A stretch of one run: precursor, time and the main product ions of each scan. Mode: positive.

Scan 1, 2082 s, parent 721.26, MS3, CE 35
527.434,169|623.696,617|624.889,397|637.199,274|658.676,255|664.720,346|672.712,999|673.674,511|
707.538,444|712.322,322

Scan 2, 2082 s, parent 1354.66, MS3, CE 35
561.470,244|600.469,125|757.296,160|812.714,660|909.557,339|1006.646,869|1063.647,140|1160.707,999|
1257.784,554|1336.628,244

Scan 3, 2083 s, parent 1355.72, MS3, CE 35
794.465,276|892.109,257|909.549,322|1006.567,730|1007.575,840|1063.749,352|1160.652,703|1161.667,999|
1239.706,316|1258.704,309

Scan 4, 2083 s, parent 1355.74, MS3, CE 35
794.622,243|813.469,466|909.496,255|910.536,168|1006.627,373|1007.620,917|1064.663,204|1161.209,901|
1161.879,999|1258.688,405

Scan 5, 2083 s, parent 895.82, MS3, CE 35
624.670,216|637.444,206|749.709,223|798.053,465|798.760,297|832.680,347|847.365,999|881.562,674|
882.178,672|887.506,214

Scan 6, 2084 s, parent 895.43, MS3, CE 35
624.330,133|701.541,101|721.404,300|722.098,100|798.283,642|846.515,157|847.316,999|880.985,180|
881.669,461|886.628,199

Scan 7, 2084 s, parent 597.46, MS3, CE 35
349.240,176|350.328,88|446.109,72|481.186,92|481.949,153|513.625,999|536.557,135|546.031,941|
573.287,86|578.330,198

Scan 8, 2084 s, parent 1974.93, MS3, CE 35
1876.959,274|1898.465,841|1907.271,162|1913.465,214|1918.512,561|1927.819,265|1950.753,336|1953.515,179|
1961.098,261|1963.327,999

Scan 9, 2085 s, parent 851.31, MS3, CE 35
592.667,41|683.484,510|708.088,127|739.290,430|764.741,112|773.350,431|775.955,129|795.389,999|
802.261,397|806.171,209

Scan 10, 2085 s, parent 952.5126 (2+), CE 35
550.380,594|561.367,278|818.295,354|869.234,247|895.465,804|1344.934,433|1354.622,692|1355.722,999|
1356.730,371|1861.440,290

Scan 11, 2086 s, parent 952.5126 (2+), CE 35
551.445,193|818.821,194|869.767,189|895.954,489|1345.725,189|1355.205,196|1355.931,317|1356.835,378|
1845.000,999|1871.245,329

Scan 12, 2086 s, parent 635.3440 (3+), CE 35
513.531,311|545.908,309|597.621,464|672.757,374|721.285,335|769.898,382|818.490,459|859.948,325|
895.433,999|896.079,356

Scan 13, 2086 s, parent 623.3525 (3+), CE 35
556.352,351|562.094,545|573.735,338|579.635,288|648.865,207|777.605,444|784.752,239|785.954,999|
786.566,664|868.668,410

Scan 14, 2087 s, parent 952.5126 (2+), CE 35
550.476,415|551.455,391|869.783,502|896.386,609|918.354,319|1345.787,498|1346.856,355|1355.943,593|
1356.795,999|1357.753,947

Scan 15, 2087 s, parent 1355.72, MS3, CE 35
795.435,213|811.901,141|813.139,197|910.728,383|1006.478,461|1007.550,900|1064.543,298|1160.613,639|
1161.601,999|1258.828,318

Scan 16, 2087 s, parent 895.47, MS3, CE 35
610.607,119|673.106,178|721.462,111|798.409,999|846.778,400|860.091,294|873.342,209|881.376,293|
882.052,205|886.376,205

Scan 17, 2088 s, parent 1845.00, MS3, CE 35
1614.393,334|1677.843,222|1697.006,330|1732.668,152|1742.742,111|1762.301,999|1777.817,400|1797.626,119|
1809.389,679|1831.326,740

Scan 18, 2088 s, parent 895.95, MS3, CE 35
722.080,438|785.165,272|794.519,363|798.622,669|799.235,370|834.055,211|847.316,999|848.105,223|
881.714,388|882.674,592

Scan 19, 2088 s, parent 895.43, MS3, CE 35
624.344,179|721.507,352|769.905,94|798.243,284|799.121,192|833.135,116|847.254,999|860.180,108|
881.676,587|886.536,92

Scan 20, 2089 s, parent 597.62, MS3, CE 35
252.353,88|446.068,73|447.357,161|481.232,163|513.415,785|514.508,151|545.984,999|569.841,67|
578.247,218|579.334,59

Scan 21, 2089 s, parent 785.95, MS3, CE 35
301.242,247|623.149,430|631.439,999|632.145,525|673.460,183|720.103,432|768.745,687|769.582,779|
776.905,231|777.843,533

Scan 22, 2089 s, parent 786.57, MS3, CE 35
301.139,120|565.570,214|631.539,579|642.471,168|680.073,96|684.989,132|688.003,241|719.972,803|
769.205,999|777.300,505

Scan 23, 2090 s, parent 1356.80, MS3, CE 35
813.789,152|893.227,334|910.268,273|989.537,188|1006.801,203|1007.912,164|1008.697,435|1064.438,154|
1161.635,190|1162.799,999

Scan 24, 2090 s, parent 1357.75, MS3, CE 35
814.299,324|1007.404,275|1008.483,673|1009.729,234|1065.456,174|1066.618,266|1162.678,946|1163.698,999|
1258.843,164|1260.795,255

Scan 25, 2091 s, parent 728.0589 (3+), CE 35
651.055,217|679.800,237|805.700,221|862.397,999|954.628,390|955.383,588|1018.878,933|1019.652,249|
1973.239,193|1987.527,748

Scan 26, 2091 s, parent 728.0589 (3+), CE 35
651.262,224|679.560,259|762.133,213|805.755,246|862.273,858|954.876,752|1018.842,999|1863.672,324|
1915.944,233|1956.404,274

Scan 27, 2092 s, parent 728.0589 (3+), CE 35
642.724,190|650.843,188|679.763,279|716.884,224|805.686,291|862.285,999|863.349,201|954.864,581|
1018.870,986|1019.779,366

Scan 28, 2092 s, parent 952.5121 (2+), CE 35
550.464,509|551.460,346|818.856,466|869.342,440|895.808,930|1344.849,479|1345.788,356|1354.876,375|
1355.785,839|1356.792,999

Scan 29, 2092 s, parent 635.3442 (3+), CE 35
513.548,376|545.918,315|597.413,482|672.750,309|721.492,460|769.898,303|818.385,379|860.001,335|
895.395,999|896.218,434

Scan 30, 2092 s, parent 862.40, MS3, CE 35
426.447,464|510.463,497|540.622,555|682.521,758|688.173,489|748.682,732|796.010,999|805.892,794|
841.624,611|853.498,901

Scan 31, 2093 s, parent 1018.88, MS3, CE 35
353.232,413|770.382,431|882.614,999|905.110,445|906.239,429|947.004,600|954.632,460|962.322,935|
972.190,669|1001.593,532

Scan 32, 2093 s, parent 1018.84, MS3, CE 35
848.108,515|905.336,856|910.674,735|938.537,415|945.336,511|946.597,385|962.075,913|995.598,801|
1001.310,999|1001.967,494

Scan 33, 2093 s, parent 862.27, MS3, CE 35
624.315,206|788.605,271|805.346,434|806.054,307|818.879,211|822.317,540|837.859,336|839.722,233|
844.688,999|853.606,234

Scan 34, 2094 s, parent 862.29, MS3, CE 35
412.566,358|726.639,565|741.282,566|748.625,999|770.566,424|796.962,791|805.367,448|841.674,488|
844.931,463|853.220,520

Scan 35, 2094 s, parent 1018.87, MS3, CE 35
654.580,327|870.035,461|882.536,715|883.454,432|905.836,445|909.657,315|953.789,595|987.634,319|
992.695,349|1001.550,999

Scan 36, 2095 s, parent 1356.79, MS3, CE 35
410.926,194|465.229,147|563.406,223|892.568,216|1008.453,999|1160.345,390|1161.776,547|1162.738,160|
1241.623,361|1259.795,219

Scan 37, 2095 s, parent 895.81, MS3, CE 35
393.309,602|521.486,641|673.578,788|721.711,991|784.894,583|799.192,999|847.557,471|861.055,793|
882.322,689|887.347,834

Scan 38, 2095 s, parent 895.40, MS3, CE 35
479.369,174|673.160,169|721.400,181|749.963,143|798.623,908|833.602,128|846.864,813|881.566,999|
882.219,164|886.493,218

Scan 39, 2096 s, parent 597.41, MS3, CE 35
349.188,52|350.562,73|481.855,140|513.707,551|514.959,77|545.783,999|578.366,174

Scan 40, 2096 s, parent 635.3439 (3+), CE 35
513.521,320|545.855,160|597.203,246|672.429,192|673.143,130|721.219,287|770.015,163|818.277,326|
859.840,308|895.371,999

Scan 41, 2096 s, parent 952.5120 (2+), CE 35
550.399,661|561.456,264|818.220,312|868.817,450|895.120,409|895.810,362|1343.762,457|1344.748,271|
1354.725,999|1355.758,628

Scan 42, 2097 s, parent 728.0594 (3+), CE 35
650.896,219|679.521,202|762.268,181|862.317,772|954.766,680|1018.880,999|1903.590,434|1945.927,577|
1989.161,266|1997.962,209

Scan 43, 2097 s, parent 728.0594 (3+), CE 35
651.097,364|805.784,320|861.976,510|862.581,623|954.506,519|955.254,626|1018.633,813|1019.350,972|
1971.225,999|1974.995,460

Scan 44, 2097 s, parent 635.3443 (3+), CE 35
513.434,353|545.669,213|597.152,305|672.687,395|721.097,340|769.709,341|818.218,370|859.858,428|
868.777,213|895.322,999

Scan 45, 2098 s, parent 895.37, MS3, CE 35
624.420,325|721.198,198|749.641,100|784.020,124|798.268,516|799.244,150|846.731,999|881.139,688|
882.150,196|886.441,215

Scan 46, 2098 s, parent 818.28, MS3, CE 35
437.462,133|479.270,185|546.927,242|643.861,167|721.261,732|755.808,118|769.799,999|795.752,186|
804.238,951|809.043,168

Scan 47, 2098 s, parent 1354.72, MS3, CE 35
464.225,92|561.425,225|697.144,84|891.728,175|909.667,214|1006.642,832|1045.824,97|1160.684,999|
1239.782,95|1257.839,219

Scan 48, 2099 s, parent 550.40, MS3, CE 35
382.313,273|394.225,369|437.475,796|479.334,208|489.976,191|505.272,175|508.325,203|522.395,999|
532.391,321|533.377,485

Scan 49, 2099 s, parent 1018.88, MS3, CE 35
862.626,189|864.616,226|882.403,309|898.883,296|905.153,493|943.659,233|951.936,222|962.375,395|
1001.517,999|1009.668,200

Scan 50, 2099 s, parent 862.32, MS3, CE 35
343.759,323|390.305,752|510.336,537|623.503,496|728.564,363|787.786,356|804.830,554|813.573,399|
844.943,953|853.554,999

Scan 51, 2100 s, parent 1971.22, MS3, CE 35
1761.908,53|1785.523,57|1847.797,63|1858.100,90|1861.325,149|1916.120,214|1954.307,108|1955.505,999|
1957.473,44|1963.309,199

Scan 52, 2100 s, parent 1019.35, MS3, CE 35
684.814,838|766.384,535|796.819,692|875.805,872|883.714,330|890.719,267|944.655,391|962.118,663|
988.126,384|1001.165,999

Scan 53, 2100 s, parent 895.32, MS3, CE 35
479.381,139|624.120,187|704.387,80|721.016,233|749.457,168|798.188,999|846.609,378|847.223,276|
881.295,496|886.215,254

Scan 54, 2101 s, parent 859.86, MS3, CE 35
782.654,53|802.194,999

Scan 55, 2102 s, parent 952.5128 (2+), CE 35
550.372,534|561.425,310|818.296,401|868.784,324|895.301,695|1343.749,469|1344.758,287|1354.768,999|
1355.777,791|1440.834,308

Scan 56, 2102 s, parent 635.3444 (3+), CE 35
513.429,402|545.805,247|597.254,620|672.668,428|721.142,340|769.668,370|818.223,442|860.233,231|
868.818,246|895.306,999

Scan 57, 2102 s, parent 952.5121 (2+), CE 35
550.378,428|561.507,162|818.261,191|868.577,215|895.230,560|1343.760,485|1344.844,185|1354.701,999|
1355.812,379|1440.846,210

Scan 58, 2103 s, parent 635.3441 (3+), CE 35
513.258,291|597.160,433|672.489,216|721.149,250|769.602,360|818.187,412|859.735,253|868.687,146|
895.218,999|1901.420,165

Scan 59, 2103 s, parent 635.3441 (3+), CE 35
513.610,364|545.774,309|597.339,299|672.437,215|721.312,354|769.697,292|818.123,349|818.917,233|
895.292,999|896.166,263

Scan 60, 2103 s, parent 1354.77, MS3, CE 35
776.624,136|794.524,102|812.490,412|891.373,226|909.545,306|1006.688,795|1045.539,132|1063.557,300|
1160.663,999|1257.954,111

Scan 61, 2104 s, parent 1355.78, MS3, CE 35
615.899,473|813.542,468|909.630,270|910.525,327|1028.894,216|1046.501,282|1064.727,423|1160.597,331|
1161.823,329|1258.875,999

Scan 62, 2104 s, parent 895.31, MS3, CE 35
624.066,639|720.902,345|784.221,514|797.887,418|798.514,999|846.446,599|847.121,334|881.037,644|
881.652,374|886.386,407

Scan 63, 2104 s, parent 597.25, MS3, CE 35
349.202,108|450.147,44|481.083,313|504.659,60|513.466,999|514.186,73|545.963,720|578.122,153

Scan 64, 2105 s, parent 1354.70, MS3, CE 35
715.483,257|794.629,165|909.662,148|913.715,423|988.668,170|1006.505,330|1063.804,250|1160.639,999|
1257.182,155|1348.583,174

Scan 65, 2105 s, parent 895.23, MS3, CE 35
398.227,693|672.405,317|721.105,796|768.990,308|784.554,675|798.181,480|798.783,838|846.441,999|
881.121,962|886.032,473

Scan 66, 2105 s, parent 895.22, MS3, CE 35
637.231,215|712.374,209|721.139,999|798.038,736|798.677,659|846.569,599|847.332,218|880.947,674|
881.587,839|886.432,462

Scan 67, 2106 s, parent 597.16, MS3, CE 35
349.277,99|446.274,64|480.963,166|513.394,999|545.652,570|546.286,44|550.462,50|578.330,226|
588.823,69

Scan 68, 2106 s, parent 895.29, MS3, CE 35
479.516,116|713.746,114|721.170,427|784.334,155|798.285,898|799.047,144|846.743,999|847.513,211|
881.171,617|881.876,391

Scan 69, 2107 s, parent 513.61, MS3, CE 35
213.334,82|448.521,496|480.872,999|481.478,346|482.085,78|499.065,66

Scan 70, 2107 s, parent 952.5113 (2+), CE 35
550.370,618|561.374,203|818.282,230|868.938,210|895.331,760|1343.721,298|1344.768,247|1354.697,999|
1355.700,562|1356.860,181

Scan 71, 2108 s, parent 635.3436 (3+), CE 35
545.821,254|597.192,330|672.703,254|720.926,235|721.604,190|769.750,189|818.108,317|859.503,281|
895.321,999|1871.701,247

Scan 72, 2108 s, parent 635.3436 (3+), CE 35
513.589,287|545.898,173|597.196,285|672.451,211|721.172,294|769.526,175|818.249,380|895.048,462|
895.655,481|1887.312,999

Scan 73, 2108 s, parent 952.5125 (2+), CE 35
550.461,512|868.575,208|895.075,336|895.688,247|1343.780,467|1344.780,167|1354.702,999|1355.742,366|
1440.854,254|1902.369,238

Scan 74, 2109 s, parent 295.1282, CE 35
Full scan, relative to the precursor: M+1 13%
120.035,124|166.002,999|277.107,47|278.179,102

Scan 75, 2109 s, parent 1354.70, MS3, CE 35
561.123,205|600.728,122|771.143,129|813.002,112|909.481,633|1006.519,999|1063.551,280|1160.670,687|
1239.862,193|1257.594,182

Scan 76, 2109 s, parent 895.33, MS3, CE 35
249.556,136|624.561,107|666.021,172|721.870,135|788.907,177|798.153,999|847.327,225|851.246,224|
881.201,254|886.536,460

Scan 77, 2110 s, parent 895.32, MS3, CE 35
624.268,267|672.659,255|720.916,338|749.421,232|784.062,184|798.007,999|798.622,562|846.813,881|
881.307,888|886.328,321

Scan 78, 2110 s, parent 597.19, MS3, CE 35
448.219,150|513.588,999|545.895,522|562.316,103

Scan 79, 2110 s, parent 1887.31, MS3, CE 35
1571.420,58|1578.453,89|1767.820,144|1778.697,157|1791.328,89|1861.071,999|1866.172,92|1870.433,277|
1874.404,60|1875.239,93

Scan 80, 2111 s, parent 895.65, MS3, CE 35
479.452,142|721.325,395|750.133,169|769.555,188|784.244,192|798.102,999|846.753,629|847.762,400|
881.258,375|886.362,559

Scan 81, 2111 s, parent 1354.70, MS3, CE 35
561.702,135|697.348,264|766.494,114|812.446,393|909.478,121|1006.548,908|1063.565,122|1160.518,999|
1239.810,250|1257.457,179

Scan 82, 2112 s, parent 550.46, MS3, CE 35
268.427,187|382.326,758|394.567,186|437.347,792|479.540,878|487.393,457|490.738,467|505.263,564|
522.564,767|533.370,999

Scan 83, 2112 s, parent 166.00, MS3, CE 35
120.001,999|149.023,132

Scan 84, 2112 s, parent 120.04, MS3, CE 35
87.235,479|92.977,999

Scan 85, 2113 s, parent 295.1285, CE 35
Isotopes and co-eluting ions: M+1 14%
120.064,124|165.996,999|278.102,93

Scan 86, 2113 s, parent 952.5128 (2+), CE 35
550.473,412|561.539,208|818.142,304|868.895,348|895.325,651|1343.695,442|1344.976,215|1354.771,999|
1355.854,427|1440.818,227

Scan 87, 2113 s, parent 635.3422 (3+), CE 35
513.457,383|545.868,337|597.342,411|672.655,463|720.986,276|721.763,280|818.228,536|859.589,294|
895.001,570|895.727,999

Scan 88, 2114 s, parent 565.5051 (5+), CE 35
514.785,136|538.180,223|551.873,199|555.122,999|633.416,266|634.105,227|655.808,196|658.362,179|
714.616,180|724.196,216

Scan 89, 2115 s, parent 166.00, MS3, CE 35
119.978,999|148.975,113

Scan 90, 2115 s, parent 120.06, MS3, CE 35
92.881,999

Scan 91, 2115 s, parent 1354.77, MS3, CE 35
446.429,121|697.346,107|891.489,415|909.411,431|1006.528,725|1045.397,108|1063.521,414|1160.691,999|
1239.796,208|1257.539,207

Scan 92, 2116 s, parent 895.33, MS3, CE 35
267.997,412|349.225,331|446.491,148|518.647,378|720.978,826|772.355,755|798.364,999|808.556,230|
847.036,386

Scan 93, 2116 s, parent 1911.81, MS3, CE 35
1813.135,132|1837.412,118|1862.088,999|1896.864,239|1897.647,87|1904.922,47|1906.719,72|1908.599,57

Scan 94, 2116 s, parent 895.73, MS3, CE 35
624.159,333|672.702,565|721.731,668|733.948,364|785.077,410|798.268,557|846.741,270|847.819,399|
881.740,999|886.110,580

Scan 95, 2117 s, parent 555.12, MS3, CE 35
244.236,162|357.293,115|402.407,144|411.080,363|434.355,284|456.002,294|499.731,483|502.551,480|
543.329,72|546.000,999

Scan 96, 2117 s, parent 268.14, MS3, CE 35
212.045,999|252.154,55

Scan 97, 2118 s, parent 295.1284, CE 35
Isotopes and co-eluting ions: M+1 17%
120.022,127|165.997,999|278.164,99

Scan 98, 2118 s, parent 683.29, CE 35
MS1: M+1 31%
350.270,106|419.232,82|437.167,147|534.319,224|552.313,999|630.901,74|637.135,83|641.236,77|
647.137,99|665.367,567

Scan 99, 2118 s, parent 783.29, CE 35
677.398,999|690.483,323|727.737,507|728.654,206|731.851,246|733.891,220|753.662,226|754.718,296|
756.459,224|760.785,324

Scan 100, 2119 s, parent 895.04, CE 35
697.440,430|710.526,76|793.234,999|794.298,118|810.755,101|812.888,841|832.903,92|871.400,425|
873.631,90|880.937,78

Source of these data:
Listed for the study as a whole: food metagenome, blank sample
Instrument: LTQ-FT (Thermo Fisher Scientific)
Sample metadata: organism: food metagenome; food: Pork sausage Vienna
Study: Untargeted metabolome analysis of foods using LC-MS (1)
